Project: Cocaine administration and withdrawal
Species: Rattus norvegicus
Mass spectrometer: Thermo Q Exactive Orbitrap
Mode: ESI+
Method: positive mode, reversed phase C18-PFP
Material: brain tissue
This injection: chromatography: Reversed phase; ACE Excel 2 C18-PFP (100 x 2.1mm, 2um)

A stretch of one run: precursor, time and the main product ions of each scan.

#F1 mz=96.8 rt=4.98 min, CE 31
WEAK: 67.1; 68.2; 57.4
STRONG: 69.2; 79.2; 55.2

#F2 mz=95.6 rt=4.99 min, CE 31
WEAK: 79.3
STRONG: 67.2; 68.2

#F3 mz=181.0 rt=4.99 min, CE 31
WEAK: 163.1; 149.1; 162.0; 132.3; 160.9; 153.1; 136.2; 152.2; 138.2; 121.2
STRONG: 134.1; 133.2; 135.1

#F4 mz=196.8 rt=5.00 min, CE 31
WEAK: 137.2; 153.0; 165.0; 154.1; 167.0; 124.1; 169.1; 109.2; 150.1; 152.1; 95.2; 161.1; 123.1
STRONG: 179.1; 164.0; 178.1; 151.2; 168.2

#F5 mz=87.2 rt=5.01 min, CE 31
WEAK: 57.2; 59.1; 87.2
STRONG: 69.1; 55.1

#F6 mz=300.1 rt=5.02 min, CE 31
WEAK: 269.1; 243.1; 199.1; 255.1; 268.0; 167.0; 254.2; 257.1; 253.1; 169.1; 197.1; 256.4; 272.2
STRONG: 283.1; 281.1; 282.4; 267.1; 271.0

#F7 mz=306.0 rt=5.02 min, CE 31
WEAK: 259.1; 276.9; 261.0; 271.0; 275.2; 145.0; 286.5; 217.0; 290.8; 279.1; 263.1; 260.2; 216.1; 274.0
STRONG: 289.1; 287.1; 288.2; 273.0

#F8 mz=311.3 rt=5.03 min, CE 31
WEAK: 167.1; 311.2; 247.6; 209.2; 283.1; 249.1; 280.0; 253.1; 223.1
STRONG: 293.2; 279.1; 292.5; 294.3; 265.2; 267.1; 278.2; 237.1; 281.0

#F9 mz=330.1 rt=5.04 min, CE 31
WEAK: 313.1; 312.3; 283.1; 271.1; 297.0; 298.1
STRONG: 295.1

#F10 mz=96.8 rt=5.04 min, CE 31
WEAK: 68.1
STRONG: 69.2; 55.1; 97.2; 79.2

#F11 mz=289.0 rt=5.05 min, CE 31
WEAK: 118.2; 144.1; 100.1; 243.1; 257.1; 145.2; 256.2; 242.0; 261.0
STRONG: 270.3; 271.2

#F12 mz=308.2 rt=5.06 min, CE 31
WEAK: 289.2; 291.0; 217.8; 145.0; 146.0; 217.0
STRONG: 290.0

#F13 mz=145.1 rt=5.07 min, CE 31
WEAK: 73.2; 99.1; 86.2; 103.2; 113.1; 98.1; 101.1; 118.2; 116.1; 100.1; 117.1
STRONG: 85.1; 127.1

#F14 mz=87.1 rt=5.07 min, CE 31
WEAK: 57.2; 87.2; 59.1
STRONG: 55.1; 69.1

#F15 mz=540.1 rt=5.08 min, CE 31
STRONG: 521.2; 507.2; 523.1; 521.8; 508.5; 522.4; 493.2; 494.4; 509.4; 411.1; 510.2; 495.1; 525.9; 497.0; 340.1; 503.5; 519.1; 516.5

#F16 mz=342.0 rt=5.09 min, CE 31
WEAK: 309.1; 323.2; 310.2; 295.1; 325.9; 313.0
STRONG: 325.0

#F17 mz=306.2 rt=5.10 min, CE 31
WEAK: 145.0; 216.7; 287.1
STRONG: 288.9

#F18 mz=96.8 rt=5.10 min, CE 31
WEAK: 68.6; 67.2; 57.2
STRONG: 55.2; 69.2; 79.3

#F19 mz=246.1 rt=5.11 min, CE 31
WEAK: 227.1; 213.0; 215.0; 199.1; 214.1; 201.1; 203.1; 217.1; 237.6; 200.1; 185.0; 231.0; 219.1; 156.1; 202.2; 175.1
STRONG: 229.1; 228.2

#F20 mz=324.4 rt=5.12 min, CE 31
WEAK: 307.3; 221.2; 113.2; 286.2; 280.3; 244.3; 262.4; 261.3; 239.3; 128.3; 207.2; 259.3; 235.3
STRONG: 306.3; 100.1; 305.4; 288.3; 287.3

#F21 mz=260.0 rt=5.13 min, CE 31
WEAK: 94.2; 242.1; 231.1; 213.1; 217.2; 199.1; 146.1; 215.0; 243.1; 203.1; 175.2; 158.2
STRONG: 185.1; 204.1; 241.2; 227.0; 167.2; 186.2

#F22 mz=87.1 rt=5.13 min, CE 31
WEAK: 57.2; 87.1
STRONG: 55.1; 69.2

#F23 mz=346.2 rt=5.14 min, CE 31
WEAK: 314.2; 346.1; 315.2; 299.1; 191.1; 300.2; 311.3; 242.4; 207.2; 295.5; 317.0; 257.3; 330.0
STRONG: 329.1; 328.4; 297.0; 327.3; 313.0

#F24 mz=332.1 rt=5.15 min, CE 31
WEAK: 315.1; 299.1; 313.1; 314.3; 300.1; 303.1; 191.0; 287.1; 285.1
STRONG: 297.1

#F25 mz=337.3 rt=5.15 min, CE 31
WEAK: 337.4; 318.6; 264.2; 320.3; 308.7; 197.1; 291.0; 293.0; 304.2; 287.0; 237.3; 153.2; 203.2; 135.2
STRONG: 263.2; 319.4; 304.9; 306.6

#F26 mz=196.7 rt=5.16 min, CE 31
WEAK: 168.0; 169.1; 151.2; 85.2; 141.1; 123.2; 150.0; 152.2; 109.2
STRONG: 179.1; 178.1; 164.2; 167.1; 165.1; 140.1; 153.2; 154.1; 137.2

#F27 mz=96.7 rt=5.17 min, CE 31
WEAK: 68.3; 57.3; 81.1; 67.1
STRONG: 79.2; 69.2; 55.3

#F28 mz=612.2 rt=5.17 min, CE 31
STRONG: 593.3; 594.4; 355.0; 565.8; 595.3; 579.5; 356.1; 565.0; 592.6; 599.7; 580.7; 357.1; 221.2; 583.5; 552.5; 555.7; 578.4; 581.6

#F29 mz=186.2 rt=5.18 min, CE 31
WEAK: 157.2; 140.1; 154.0; 139.2; 143.1; 111.1; 151.2; 158.1; 141.0; 159.2; 116.2
STRONG: 167.1; 110.1; 169.1; 168.3; 153.1; 123.2; 126.1

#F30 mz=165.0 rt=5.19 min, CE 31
WEAK: 132.1; 133.9; 150.9; 118.0
STRONG: 133.0

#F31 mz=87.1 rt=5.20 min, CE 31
WEAK: 57.2; 87.1
STRONG: 55.1; 69.1

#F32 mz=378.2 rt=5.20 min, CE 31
WEAK: 216.7; 360.3; 144.4; 215.8; 215.2
STRONG: 360.9; 288.9; 145.2

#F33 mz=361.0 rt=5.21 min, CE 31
STRONG: 361.3; 343.2; 329.0; 331.1; 268.4; 317.1; 300.1; 332.1; 330.0; 315.2; 314.2; 342.2; 301.1; 313.1; 344.7; 286.1; 347.2; 328.3

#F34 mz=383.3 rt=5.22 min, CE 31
WEAK: 160.9; 324.3; 337.3; 339.5; 366.8; 353.5; 324.9; 366.0; 319.3; 351.2; 292.0; 356.0
STRONG: 365.0; 383.4; 311.3; 363.3; 293.1; 294.1

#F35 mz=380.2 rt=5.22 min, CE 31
WEAK: 290.0; 145.1; 289.1; 217.7; 146.0; 216.8; 363.0; 144.4; 216.1
STRONG: 361.9

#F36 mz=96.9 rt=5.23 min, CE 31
STRONG: 55.2; 69.1; 79.2

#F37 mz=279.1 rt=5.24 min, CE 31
WEAK: 204.2; 223.1; 246.9; 261.1
STRONG: 204.8; 149.0

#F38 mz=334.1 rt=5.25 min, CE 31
STRONG: 301.0; 291.0; 302.8; 306.3; 317.3; 315.2; 287.9; 261.0; 286.9; 305.2; 269.2; 316.1; 247.1; 277.3; 175.2; 298.4; 273.2; 334.4

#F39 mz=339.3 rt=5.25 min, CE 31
WEAK: 200.2; 279.2; 330.0; 310.4; 278.5; 283.0; 293.8; 333.3; 307.8; 263.1; 207.1
STRONG: 321.1; 306.9; 322.1; 311.2; 265.2; 303.2; 292.9

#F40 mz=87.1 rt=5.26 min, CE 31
WEAK: 57.2; 87.2; 59.2
STRONG: 55.1; 69.1

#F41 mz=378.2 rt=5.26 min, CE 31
WEAK: 216.9; 216.2; 288.3; 215.3; 359.2
STRONG: 361.0; 289.0; 144.9

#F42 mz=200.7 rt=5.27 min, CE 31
WEAK: 130.2; 74.2; 155.1; 159.2; 173.2; 164.8; 172.2
STRONG: 88.1; 154.0; 102.2; 183.1; 182.2; 143.2; 169.1; 200.3; 116.2; 168.1; 164.0

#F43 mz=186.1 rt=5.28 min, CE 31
WEAK: 140.1; 139.1; 151.1; 157.2; 126.1; 141.1; 111.2; 143.1; 125.0; 150.3; 149.1
STRONG: 169.1; 110.1; 167.1; 168.3; 153.1; 123.1; 154.1

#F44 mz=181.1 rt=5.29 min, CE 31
WEAK: 163.1; 149.0; 116.1; 162.0; 132.2; 160.9; 164.1; 151.1; 136.2; 121.2; 152.1
STRONG: 134.1; 133.2; 135.1

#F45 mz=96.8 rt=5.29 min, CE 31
WEAK: 67.1
STRONG: 79.1; 55.2; 97.0; 69.2; 67.9

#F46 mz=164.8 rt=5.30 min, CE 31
WEAK: 134.0; 137.1; 118.1; 147.0; 146.1; 150.9; 149.8; 108.1; 135.0; 121.1; 107.1; 123.2; 88.1; 136.0; 89.1; 119.1
STRONG: 133.0; 132.0

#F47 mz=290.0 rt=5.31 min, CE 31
WEAK: 257.2; 215.1; 243.1; 228.1; 244.1; 229.0; 258.1; 256.5; 259.0; 261.1; 227.0; 220.9; 275.1; 233.0; 231.1
STRONG: 273.1; 272.3; 271.2

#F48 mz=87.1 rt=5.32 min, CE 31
WEAK: 57.2; 87.2
STRONG: 55.1; 69.2

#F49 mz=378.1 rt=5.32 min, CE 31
WEAK: 216.7; 359.2; 346.3; 331.2; 321.2; 378.4; 144.5; 322.5; 333.3; 347.4; 308.7; 349.3; 275.3
STRONG: 360.9; 288.8; 345.2; 145.2; 360.3

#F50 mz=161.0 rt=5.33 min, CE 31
WEAK: 128.1; 117.1; 142.0; 133.2; 144.1; 115.1; 118.1; 114.1; 132.1; 101.1; 130.1; 100.1; 105.4; 116.3; 119.2; 131.1
STRONG: 129.1; 143.1

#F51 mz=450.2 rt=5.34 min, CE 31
WEAK: 216.7; 360.9
STRONG: 432.9; 288.9; 145.0

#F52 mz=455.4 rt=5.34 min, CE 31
WEAK: 238.4; 195.5; 394.8; 395.7; 383.5; 307.4; 217.6; 298.5; 422.7; 290.9; 365.5; 419.2; 290.0; 292.9; 311.4
STRONG: 455.3; 436.9; 446.3

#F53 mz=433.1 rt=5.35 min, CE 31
STRONG: 401.2; 372.9; 387.0; 415.2; 400.3; 357.6; 389.1; 289.0; 418.3; 390.8; 416.4; 402.1; 414.0; 363.2; 145.2; 311.2; 323.4; 358.9

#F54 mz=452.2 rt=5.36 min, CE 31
WEAK: 290.0; 433.3; 289.1; 435.1; 145.0; 216.6; 217.7; 362.0; 146.0; 361.0; 144.3; 291.0; 288.2
STRONG: 434.0

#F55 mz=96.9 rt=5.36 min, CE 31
STRONG: 55.3

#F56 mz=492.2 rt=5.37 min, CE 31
WEAK: 270.2; 243.1; 445.2; 458.4; 216.9; 463.1; 232.2; 298.0
STRONG: 474.1; 459.1; 475.1; 426.9; 433.1; 473.0; 483.3; 482.6; 444.5; 460.3

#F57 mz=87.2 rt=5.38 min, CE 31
WEAK: 57.2; 87.3
STRONG: 55.2; 69.2

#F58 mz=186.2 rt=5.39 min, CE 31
WEAK: 158.0; 116.2; 157.2; 155.1
STRONG: 110.1; 168.2; 140.2; 167.2; 169.1; 154.2; 111.1; 153.1; 159.1; 126.1; 139.1; 141.2; 145.2; 131.1

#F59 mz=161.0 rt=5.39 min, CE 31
WEAK: 128.2; 117.1; 143.1; 142.0; 144.1; 133.2; 118.1; 114.0; 119.2; 115.1; 101.2; 132.0; 116.0
STRONG: 129.1

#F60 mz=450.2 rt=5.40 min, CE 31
WEAK: 145.2; 216.8; 360.9; 144.6; 215.9; 359.7; 215.2; 386.9
STRONG: 433.2; 288.9; 432.5
